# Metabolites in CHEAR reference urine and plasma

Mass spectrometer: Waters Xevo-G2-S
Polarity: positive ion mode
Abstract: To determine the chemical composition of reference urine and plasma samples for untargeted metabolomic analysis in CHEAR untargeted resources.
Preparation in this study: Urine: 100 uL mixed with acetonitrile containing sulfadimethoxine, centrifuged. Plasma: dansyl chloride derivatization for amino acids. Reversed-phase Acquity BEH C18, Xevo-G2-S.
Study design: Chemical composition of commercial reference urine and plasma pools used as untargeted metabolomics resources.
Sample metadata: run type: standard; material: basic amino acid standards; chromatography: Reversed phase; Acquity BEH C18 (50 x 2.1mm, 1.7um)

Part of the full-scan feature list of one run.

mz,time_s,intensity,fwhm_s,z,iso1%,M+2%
118.082,214,7.2e2,9,-,-,-
340.966,214,6.1e2,11,-,-,-
176.958,214,5.6e2,9,-,-,-
559.300,214,5.5e2,7,-,-,-
252.004,214,5.2e2,6,-,-,-
194.108,214,4.9e2,9,-,-,-
547.094,214,4.9e2,20,-,-,-
597.061,214,4.9e2,14,-,-,-
1134.553,214,4.5e2,13,-,-,-
171.106,214,4.2e2,7,-,-,-
556.109,214,3.9e2,15,-,-,-
292.018,214,3.3e2,8,-,-,-
196.040,214,2.5e2,7,-,-,-
582.129,214,2.5e2,12,-,-,-
278.887,214,2.4e2,7,-,-,-
296.048,215,1.1e3,8,-,-,-
271.027,215,1.0e3,8,-,-,-
569.066,215,6.1e2,12,-,-,-
303.886,215,4.2e2,19,-,-,-
205.962,215,3.9e2,19,-,-,-
397.181,215,3.7e2,10,-,-,-
341.964,215,3.3e2,13,-,-,-
276.043,216,4.9e2,7,-,-,-
274.009,216,4.3e2,8,-,-,-
413.106,216,3.8e2,6,-,-,-
1133.588,216,3.2e2,9,-,-,-
1111.441,216,2.8e2,6,-,-,-
1149.507,216,2.1e2,8,-,-,-
251.964,216,1.7e2,9,-,-,-
236.941,218,6.6e2,12,-,-,-
156.081,218,6.3e2,14,-,-,-
176.952,218,5.6e2,7,-,-,-
579.244,218,5.6e2,8,-,-,-
184.030,218,5.5e2,9,-,-,-
582.110,218,5.2e2,5,-,-,-
156.969,218,4.3e2,16,-,-,-
273.023,218,3.0e2,6,-,-,-
413.088,218,3.0e2,11,-,-,-
196.514,218,3.0e2,8,-,-,-
556.028,218,2.9e2,4,-,-,-
144.985,218,2.9e2,9,-,-,-
275.054,219,1.1e3,25,-,-,-
556.175,219,9.0e2,17,-,-,-
172.957,219,8.7e2,13,-,-,-
186.532,219,6.0e2,6,-,-,-
598.077,219,6.0e2,11,-,-,-
251.081,219,4.5e2,10,-,-,-
296.860,219,4.4e2,16,-,-,-
184.979,219,4.1e2,13,-,-,-
501.082,219,3.8e2,12,-,-,-
236.080,219,3.7e2,8,-,-,-
597.087,219,3.5e2,14,-,-,-
1113.493,219,3.1e2,14,-,-,-
118.087,220,1.7e3,125,-,-,-
154.069,220,9.7e2,17,-,-,-
377.041,220,4.4e2,7,-,-,-
1114.573,220,3.4e2,8,-,-,-
340.958,221,7.2e2,31,-,-,-
372.080,221,7.0e2,8,-,-,-
130.967,221,6.4e2,36,-,-,-
390.024,221,5.3e2,13,-,-,-
175.025,221,3.2e2,12,-,-,-
138.987,222,5.8e2,5,-,-,-
174.961,222,5.5e2,8,-,-,-
254.083,222,5.1e2,10,-,-,-
297.613,222,5.0e2,7,-,-,-
194.529,222,4.1e2,23,-,-,-
574.034,222,3.5e2,14,-,-,-
171.994,222,3.3e2,17,-,-,-
600.234,222,2.7e2,9,-,-,-
557.171,222,2.4e2,15,-,-,-
257.002,222,2.3e2,5,-,-,-
556.151,223,9.4e2,16,-,-,-
202.026,223,8.7e2,8,-,-,-
159.968,223,7.2e2,12,-,-,-
171.102,223,4.4e2,7,-,-,-
168.017,223,2.7e2,7,-,-,-
154.060,224,7.6e2,26,-,-,-
251.996,224,6.9e2,8,-,-,-
390.078,224,6.4e2,21,-,-,-
178.120,224,5.5e2,6,-,-,-
239.045,224,4.6e2,14,-,-,-
118.066,224,3.1e2,16,-,-,-
182.511,224,2.9e2,10,-,-,-
102.033,225,1.2e3,29,-,-,-
238.057,225,9.1e2,8,-,-,-
390.043,225,5.9e2,5,-,-,-
141.984,225,5.4e2,19,-,-,-
257.012,225,4.7e2,19,-,-,-
102.026,225,4.0e2,14,-,-,-
166.996,225,3.2e2,8,-,-,-
271.998,225,2.9e2,10,-,-,-
191.520,225,2.8e2,12,-,-,-
113.963,225,2.8e2,6,-,-,-
158.095,225,2.1e2,6,-,-,-
357.138,226,1.4e3,6,-,-,-
167.003,226,8.0e2,6,-,-,-
191.048,226,2.8e2,9,-,-,-
259.039,227,6.5e2,6,-,-,-
557.215,227,6.1e2,7,-,-,-
523.086,227,3.1e2,10,-,-,-
194.561,228,1.7e3,10,-,-,-
146.061,228,5.6e2,31,-,-,-
447.123,228,5.6e2,7,-,-,-
255.019,228,5.4e2,9,-,-,-
114.974,228,3.5e2,11,-,-,-
372.072,229,1.3e3,7,-,-,-
229.142,230,8.0e2,12,-,-,-
236.935,230,6.9e2,19,-,-,-
350.964,230,6.2e2,8,-,-,-
171.103,230,5.7e2,7,-,-,-
1111.613,230,5.5e2,9,-,-,-
547.085,230,5.4e2,6,-,-,-
502.125,230,4.8e2,6,-,-,-
525.128,230,3.5e2,14,-,-,-
280.057,230,3.4e2,14,-,-,-
754.191,230,2.8e2,11,-,-,-
271.032,231,1.3e3,6,-,-,-
194.106,231,6.0e2,8,-,-,-
502.106,231,5.6e2,17,-,-,-
1114.563,231,5.3e2,8,-,-,-
391.071,231,5.2e2,11,-,-,-
135.993,231,4.6e2,42,-,-,-
237.010,231,3.5e2,11,-,-,-
604.088,231,3.5e2,10,-,-,-
556.013,231,2.3e2,6,-,-,-
600.243,231,1.9e2,7,-,-,-
274.028,232,1.5e3,9,-,-,-
372.064,232,1.1e3,26,-,-,-
1111.452,232,6.4e2,10,1,63,-
1133.567,232,5.6e2,6,-,-,-
293.854,232,3.9e2,14,-,-,-
159.973,232,3.8e2,6,-,-,-
547.096,232,3.4e2,15,-,-,-
194.118,233,1.3e3,37,-,-,-
184.034,233,8.6e2,5,-,-,-
559.286,233,6.8e2,10,-,-,-
1112.622,233,5.2e2,14,-,-,-
303.885,233,4.8e2,7,-,-,-
141.953,233,4.7e2,11,-,-,-
278.529,233,4.7e2,6,-,-,-
114.971,233,4.4e2,11,-,-,-
276.051,233,4.4e2,35,-,-,-
525.100,233,4.3e2,10,-,-,-
391.094,233,4.2e2,11,-,-,-
388.026,233,4.1e2,7,-,-,-
413.089,233,4.1e2,10,-,-,-
503.113,233,3.5e2,13,-,-,-
556.105,233,3.3e2,19,-,-,-
306.893,233,2.8e2,9,-,-,-
557.226,234,1.2e3,13,-,-,-
259.030,234,1.0e3,7,-,-,-
578.220,234,6.2e2,7,1,48,-
574.054,234,6.1e2,5,-,-,-
224.133,234,3.9e2,16,-,-,-
172.946,234,3.0e2,14,-,-,-
386.947,234,2.8e2,9,-,-,-
273.057,234,2.3e2,10,-,-,-
251.059,235,1.2e3,36,-,-,-
579.260,235,1.1e3,16,-,-,-
185.117,235,1.0e3,7,-,-,-
255.011,235,9.5e2,11,-,-,-
195.524,235,9.3e2,40,-,-,-
1113.595,235,7.2e2,17,-,-,-
1133.513,235,7.0e2,10,1,76,-
176.972,235,5.9e2,21,-,-,-
569.075,235,5.8e2,21,-,-,-
102.039,235,5.3e2,21,-,-,-
175.037,235,4.3e2,7,-,-,-
130.970,235,4.2e2,15,-,-,-
104.108,235,3.7e2,20,-,-,-
399.027,235,2.6e2,17,-,-,-
137.966,235,2.6e2,10,-,-,-
279.079,236,8.7e2,16,-,-,-
184.986,236,7.4e2,19,-,-,-
502.116,236,5.5e2,9,-,-,-
194.020,236,5.4e2,10,-,-,-
585.047,236,5.1e2,26,-,-,-
297.037,236,4.6e2,13,-,-,-
280.097,236,4.2e2,9,-,-,-
556.089,236,3.8e2,6,-,-,-
171.149,236,3.8e2,19,-,-,-
273.020,236,3.7e2,9,-,-,-
99.514,236,3.7e2,14,-,-,-
183.018,236,3.6e2,5,-,-,-
96.962,236,3.0e2,7,-,-,-
236.950,236,2.8e2,7,-,-,-
403.159,238,8.3e2,8,-,-,-
141.979,238,5.8e2,19,-,-,-
430.160,239,1.2e3,7,-,-,-
139.980,239,6.7e2,14,-,-,-
251.068,239,6.2e2,6,-,-,-
186.982,239,5.7e2,11,-,-,-
118.077,239,4.7e2,7,-,-,-
254.057,240,1.1e3,8,-,-,-
681.199,240,9.2e2,4,-,-,-
273.035,240,9.1e2,13,-,-,-
1113.525,240,6.7e2,6,-,-,-
156.083,240,6.7e2,11,-,-,-
170.099,240,5.3e2,5,-,-,-
340.939,240,3.0e2,16,-,-,-
556.188,241,1.3e3,17,-,-,-
578.286,241,8.3e2,8,-,-,-
186.540,241,6.6e2,10,-,-,-
111.015,241,5.2e2,18,-,-,-
110.020,241,4.7e2,19,-,-,-
597.061,241,4.2e2,12,-,-,-
186.020,241,3.6e2,12,-,-,-
186.949,242,1.5e3,6,-,-,-
182.512,242,4.6e2,10,-,-,-
255.023,242,4.3e2,9,-,-,-
185.000,242,3.5e2,9,-,-,-
278.527,242,3.4e2,29,-,-,-
205.963,242,2.3e2,9,-,-,-
156.080,243,7.1e2,20,-,-,-
291.027,243,4.7e2,6,-,-,-
141.988,243,4.4e2,15,-,-,-
177.966,243,3.9e2,23,-,-,-
373.070,243,2.5e2,12,-,-,-
171.089,244,1.5e3,6,-,-,-
388.042,244,4.9e2,23,-,-,-
274.013,244,3.0e2,12,-,-,-
115.055,245,1.5e3,7,-,-,-
140.049,245,1.3e3,4,-,-,-
128.060,245,1.2e3,5,-,-,-
155.073,245,1.1e3,8,-,-,-
168.086,245,1.0e3,9,-,-,-
168.077,245,9.2e2,10,-,-,-
501.150,245,8.7e2,7,-,-,-
502.128,245,8.0e2,7,-,-,-
143.072,245,6.8e2,5,-,-,-
251.978,245,3.8e2,9,-,-,-
172.072,245,3.7e2,4,-,-,-
292.019,245,3.7e2,8,-,-,-
171.103,246,1.2e3,5,-,-,-
144.082,246,1.2e3,7,-,-,-
128.064,246,1.1e3,5,-,-,-
1112.615,246,8.7e2,6,1,69,-
275.048,246,8.4e2,18,-,-,-
112.020,246,4.7e2,13,-,-,-
598.078,246,4.2e2,9,-,-,-
211.121,246,3.9e2,7,-,-,-
255.072,246,3.3e2,16,-,-,-
1113.566,247,1.0e3,25,-,-,-
252.007,247,9.2e2,8,-,-,-
391.076,247,7.2e2,5,-,-,-
255.005,247,6.9e2,10,-,-,-
557.209,247,6.3e2,5,-,-,-
340.951,247,5.7e2,41,-,-,-
236.945,247,5.6e2,7,-,-,-
280.098,247,5.1e2,7,-,-,-
597.050,247,4.9e2,25,-,-,-
1134.555,247,3.6e2,16,-,-,-
237.008,247,3.4e2,22,-,-,-
173.113,247,3.3e2,9,-,-,-
390.015,247,3.2e2,8,-,-,-
102.022,247,2.9e2,12,-,-,-
1113.542,248,1.3e3,6,-,-,-
255.021,248,4.3e2,9,-,-,-
340.966,248,4.2e2,8,-,-,-
159.959,248,3.5e2,17,-,-,-
291.023,248,2.5e2,10,-,-,-
311.989,248,2.3e2,4,-,-,-
273.041,249,1.5e3,7,-,-,-
1112.484,249,1.3e3,13,-,-,-
118.082,249,1.2e3,4,-,-,-
579.247,249,9.3e2,11,-,-,-
390.077,249,7.8e2,38,-,-,-
582.111,249,7.4e2,27,-,-,-
1133.507,249,6.9e2,18,1,62,-
159.971,249,6.2e2,4,-,-,-
594.217,249,4.3e2,12,-,-,-
186.984,249,3.0e2,7,-,-,-
575.070,249,2.4e2,5,-,-,-
194.113,250,1.3e3,8,-,-,-
372.062,250,9.9e2,7,-,-,-
178.126,250,9.3e2,9,-,-,-
184.035,250,5.3e2,6,-,-,-
144.988,250,5.2e2,9,-,-,-
114.973,250,5.0e2,26,-,-,-
523.085,250,3.6e2,8,-,-,-
276.045,250,3.1e2,11,-,-,-
306.888,250,2.8e2,15,-,-,-
556.028,250,2.6e2,6,-,-,-
194.122,251,1.2e3,10,-,-,-
125.977,251,1.1e3,5,-,-,-
259.033,251,9.8e2,20,-,-,-
390.071,251,7.3e2,7,-,-,-
272.012,251,7.1e2,12,-,-,-
569.089,251,5.3e2,20,-,-,-
303.886,251,5.0e2,10,-,-,-
239.045,251,4.9e2,9,-,-,-
558.230,251,3.4e2,7,-,-,-
141.983,252,9.0e2,16,-,-,-
184.983,252,8.7e2,16,-,-,-
176.953,252,4.6e2,7,-,-,-
296.857,252,3.6e2,9,-,-,-
597.093,252,2.8e2,7,-,-,-
351.988,253,1.0e3,16,-,-,-
130.966,253,8.5e2,16,-,-,-
158.947,253,8.3e2,7,-,-,-
275.061,253,8.0e2,10,-,-,-
175.031,253,7.9e2,9,-,-,-
372.079,253,7.5e2,6,-,-,-
293.854,253,6.0e2,8,-,-,-
182.517,253,4.3e2,20,-,-,-
171.108,253,4.1e2,6,-,-,-
172.092,253,3.6e2,10,-,-,-
186.938,253,3.2e2,8,-,-,-
1114.544,253,2.9e2,18,-,-,-
104.106,253,2.8e2,15,-,-,-
199.181,253,2.3e2,17,-,-,-
501.108,254,1.5e3,12,-,-,-
236.057,254,7.3e2,5,-,-,-
390.090,254,6.6e2,8,-,-,-
102.027,254,5.4e2,9,-,-,-
251.986,254,4.2e2,15,-,-,-
327.986,254,3.4e2,8,-,-,-
239.037,254,2.8e2,5,-,-,-
141.959,255,1.3e3,26,-,-,-
273.047,255,9.8e2,16,-,-,-
271.026,255,9.1e2,5,-,-,-
559.284,255,6.8e2,10,-,-,-
297.614,255,6.4e2,17,-,-,-
141.989,255,5.8e2,13,-,-,-
97.993,255,3.8e2,28,-,-,-
390.057,255,3.6e2,9,-,-,-
399.029,255,3.3e2,8,-,-,-
156.969,255,3.0e2,7,-,-,-
604.085,255,2.9e2,16,-,-,-
294.865,255,2.6e2,10,-,-,-
255.949,255,2.2e2,6,-,-,-
578.283,256,1.3e3,6,-,-,-
501.130,256,1.0e3,11,-,-,-
557.218,256,8.5e2,16,-,-,-
251.060,256,8.2e2,14,-,-,-
251.993,256,6.9e2,7,-,-,-
175.026,256,6.2e2,15,-,-,-
1133.549,256,5.4e2,19,-,-,-
413.100,256,5.0e2,10,-,-,-
236.949,256,4.2e2,14,-,-,-
525.130,256,3.0e2,12,-,-,-
570.078,256,2.9e2,14,-,-,-
278.886,256,2.9e2,5,-,-,-
193.020,256,2.0e2,8,-,-,-
556.201,257,1.5e3,5,1,53,-
350.973,257,1.0e3,8,-,-,-
237.590,257,6.8e2,7,-,-,-
376.930,257,5.1e2,19,-,-,-
582.094,257,4.6e2,22,-,-,-
292.019,257,3.6e2,10,-,-,-
556.163,259,8.4e2,24,-,-,-
474.197,259,5.0e2,7,-,-,-
182.509,259,4.8e2,6,-,-,-
525.101,259,4.1e2,8,-,-,-
171.147,259,4.0e2,25,-,-,-
238.031,259,3.6e2,15,-,-,-
378.929,259,3.6e2,13,-,-,-
196.520,259,3.3e2,7,-,-,-
173.116,260,4.6e2,11,-,-,-
175.036,260,4.1e2,7,-,-,-
417.082,260,3.7e2,10,-,-,-
601.011,260,3.7e2,11,-,-,-
112.016,260,3.3e2,6,-,-,-
392.047,260,3.1e2,16,-,-,-
585.033,260,2.8e2,10,-,-,-
171.992,260,2.6e2,6,-,-,-
1113.582,261,7.5e2,14,-,-,-
239.044,261,4.9e2,7,-,-,-
297.029,261,3.1e2,7,-,-,-
523.094,261,3.1e2,7,-,-,-
146.057,261,2.6e2,6,-,-,-
111.024,262,9.1e2,7,-,-,-
502.118,262,5.0e2,6,-,-,-
336.018,262,4.7e2,14,-,-,-
96.962,262,4.1e2,28,-,-,-
141.979,262,3.8e2,12,-,-,-
351.995,262,3.7e2,7,-,-,-
157.073,262,2.8e2,6,-,-,-
388.036,263,4.9e2,15,-,-,-
144.983,264,4.0e2,14,-,-,-
311.997,264,3.7e2,7,-,-,-
598.068,264,3.3e2,10,-,-,-
754.198,264,2.7e2,14,-,-,-
270.013,265,1.3e3,10,-,-,-
390.045,265,7.7e2,12,-,-,-
293.852,265,5.5e2,25,-,-,-
252.005,265,4.9e2,11,-,-,-
390.090,265,4.8e2,16,-,-,-
135.992,265,4.0e2,20,-,-,-
547.106,265,3.5e2,17,-,-,-
266.936,265,3.5e2,7,-,-,-
177.965,265,2.6e2,8,-,-,-
585.062,265,2.5e2,8,-,-,-
341.946,265,2.3e2,7,-,-,-
269.025,266,1.6e3,5,-,-,-
238.051,266,1.1e3,20,-,-,-
290.013,266,1.1e3,16,-,-,-
1111.477,266,1.1e3,13,1,72,-
157.085,266,9.5e2,7,-,-,-
